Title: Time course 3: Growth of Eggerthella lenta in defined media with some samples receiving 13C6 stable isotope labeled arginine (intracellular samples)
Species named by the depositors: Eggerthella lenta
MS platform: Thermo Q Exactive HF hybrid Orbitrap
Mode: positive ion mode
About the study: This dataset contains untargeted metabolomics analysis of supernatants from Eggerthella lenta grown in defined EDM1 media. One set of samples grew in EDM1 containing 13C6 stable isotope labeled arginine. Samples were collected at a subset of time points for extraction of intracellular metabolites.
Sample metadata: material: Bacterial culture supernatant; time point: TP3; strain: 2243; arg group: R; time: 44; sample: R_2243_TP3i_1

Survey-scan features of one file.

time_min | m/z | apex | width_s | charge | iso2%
8.99 | 132.1045 | 6.2e4 | 37 | - | -
8.99 | 327.9996 | 5.1e4 | 15 | - | -
9.00 | 72.0811 | 4.4e5 | 3 | - | -
9.00 | 196.1615 | 2.7e5 | 17 | - | -
9.00 | 214.0566 | 6.2e4 | 4 | - | -
9.00 | 119.0856 | 6.0e4 | 6 | - | -
9.03 | 196.1562 | 9.0e4 | 11 | - | -
9.03 | 213.9745 | 5.4e4 | 30 | - | -
9.04 | 214.1123 | 2.2e5 | 7 | - | -
9.04 | 77.0389 | 7.4e5 | 7 | - | -
9.04 | 325.0437 | 2.3e5 | 4 | - | -
9.04 | 214.1511 | 1.9e5 | 6 | - | -
9.04 | 214.0638 | 1.2e5 | 9 | - | -
9.04 | 347.0259 | 8.5e4 | 5 | - | -
9.04 | 196.1213 | 6.0e4 | 5 | - | -
9.04 | 172.1336 | 5.4e4 | 28 | - | -
9.04 | 107.9669 | 4.9e4 | 14 | - | -
9.04 | 198.1353 | 4.3e4 | 9 | - | -
9.05 | 216.1458 | 3.9e5 | 4 | - | -
9.05 | 213.2075 | 7.6e4 | 22 | - | -
9.06 | 108.5765 | 7.6e4 | 4 | - | -
9.06 | 64.0159 | 6.6e4 | 18 | - | -
9.06 | 214.0566 | 6.2e4 | 6 | - | -
9.07 | 77.0389 | 7.8e5 | 3 | - | -
9.07 | 88.0758 | 2.1e5 | 8 | - | -
9.07 | 157.0838 | 5.6e4 | 16 | - | -
9.07 | 139.9634 | 5.3e4 | 20 | - | -
9.07 | 90.9767 | 4.8e4 | 17 | - | -
9.07 | 158.0196 | 4.6e4 | 12 | - | -
9.07 | 223.1664 | 4.4e4 | 3 | - | -
9.08 | 95.0493 | 2.7e5 | 6 | - | -
9.08 | 174.1280 | 6.1e4 | 37 | - | -
9.08 | 139.9881 | 5.9e4 | 14 | - | -
9.08 | 214.0446 | 5.4e4 | 9 | - | -
9.11 | 214.1440 | 2.0e5 | 7 | - | -
9.11 | 119.0856 | 7.7e4 | 5 | - | -
9.11 | 196.1525 | 6.0e4 | 6 | - | -
9.12 | 78.0422 | 6.0e4 | 8 | - | -
9.13 | 90.0551 | 4.6e5 | 4 | - | -
9.13 | 70.0653 | 3.2e5 | 8 | - | -
9.13 | 75.0999 | 2.5e5 | 4 | - | -
9.13 | 114.0664 | 1.4e5 | 18 | - | -
9.14 | 189.1349 | 5.8e5 | 3 | 1 | -
9.14 | 374.0455 | 4.0e5 | 4 | 1 | -
9.14 | 156.0770 | 1.6e5 | 7 | - | -
9.14 | 106.0500 | 1.2e5 | 9 | - | -
9.14 | 405.9828 | 9.7e4 | 4 | - | -
9.14 | 396.0278 | 8.8e4 | 4 | - | -
9.14 | 231.1302 | 7.9e4 | 8 | - | -
9.15 | 188.1397 | 2.8e5 | 4 | - | -
9.15 | 494.8127 | 8.9e4 | 22 | - | -
9.15 | 138.9956 | 6.5e4 | 22 | - | -
9.15 | 121.0649 | 5.3e4 | 25 | - | -
9.15 | 158.0350 | 4.5e4 | 10 | - | -
9.16 | 215.1051 | 1.3e5 | 8 | - | -
9.16 | 113.9638 | 1.0e5 | 24 | - | -
9.16 | 198.1961 | 7.6e4 | 14 | - | -
9.16 | 132.1079 | 4.8e4 | 6 | - | -
9.17 | 77.0389 | 7.6e5 | 5 | - | -
9.17 | 228.1967 | 1.4e5 | 36 | - | -
9.17 | 97.9689 | 1.3e5 | 24 | - | -
9.17 | 91.0543 | 6.4e4 | 38 | - | -
9.17 | 119.0855 | 5.5e4 | 4 | - | -
9.17 | 164.9301 | 5.5e4 | 4 | - | -
9.18 | 87.0918 | 7.3e5 | 5 | - | -
9.18 | 196.1615 | 3.0e5 | 12 | - | -
9.18 | 70.0653 | 2.6e5 | 4 | - | -
9.18 | 127.0980 | 1.2e5 | 3 | - | -
9.18 | 193.9299 | 9.9e4 | 12 | - | -
9.18 | 234.9564 | 7.1e4 | 14 | - | -
9.18 | 220.8916 | 6.9e4 | 9 | - | -
9.18 | 89.1074 | 6.5e4 | 5 | - | -
9.18 | 145.1087 | 6.4e4 | 3 | - | -
9.18 | 195.1231 | 5.0e4 | 12 | - | -
9.18 | 127.0728 | 4.7e4 | 21 | - | -
9.19 | 142.9483 | 2.4e5 | 3 | - | -
9.19 | 88.0758 | 2.0e5 | 4 | - | -
9.19 | 196.1526 | 6.0e4 | 2 | - | -
9.20 | 90.0551 | 4.3e5 | 6 | - | -
9.20 | 198.1770 | 2.4e5 | 18 | - | -
9.20 | 291.9070 | 1.4e5 | 7 | - | -
9.20 | 370.8400 | 8.7e4 | 4 | - | -
9.20 | 134.0449 | 4.7e4 | 8 | - | -
9.21 | 240.9258 | 7.7e4 | 4 | - | -
9.21 | 228.1052 | 7.4e4 | 36 | - | -
9.21 | 468.8174 | 6.9e4 | 9 | - | -
9.21 | 389.8843 | 6.6e4 | 11 | - | -
9.22 | 218.0912 | 5.3e4 | 34 | - | -
9.23 | 77.0389 | 7.7e5 | 3 | 1 | -
9.23 | 174.1239 | 7.4e5 | 4 | 1 | -
9.23 | 154.0171 | 1.4e5 | 4 | - | -
9.23 | 214.0569 | 9.2e4 | 11 | - | -
9.23 | 196.1561 | 8.8e4 | 6 | - | -
9.23 | 214.1379 | 5.7e4 | 22 | - | -
9.23 | 213.9685 | 4.5e4 | 8 | - | -
9.25 | 198.1814 | 1.6e5 | 5 | - | -
9.25 | 269.0265 | 9.6e4 | 3 | - | -
9.25 | 119.0855 | 5.4e4 | 5 | - | -
9.25 | 448.8359 | 4.9e4 | 11 | - | -
9.25 | 606.3709 | 4.8e4 | 34 | - | -
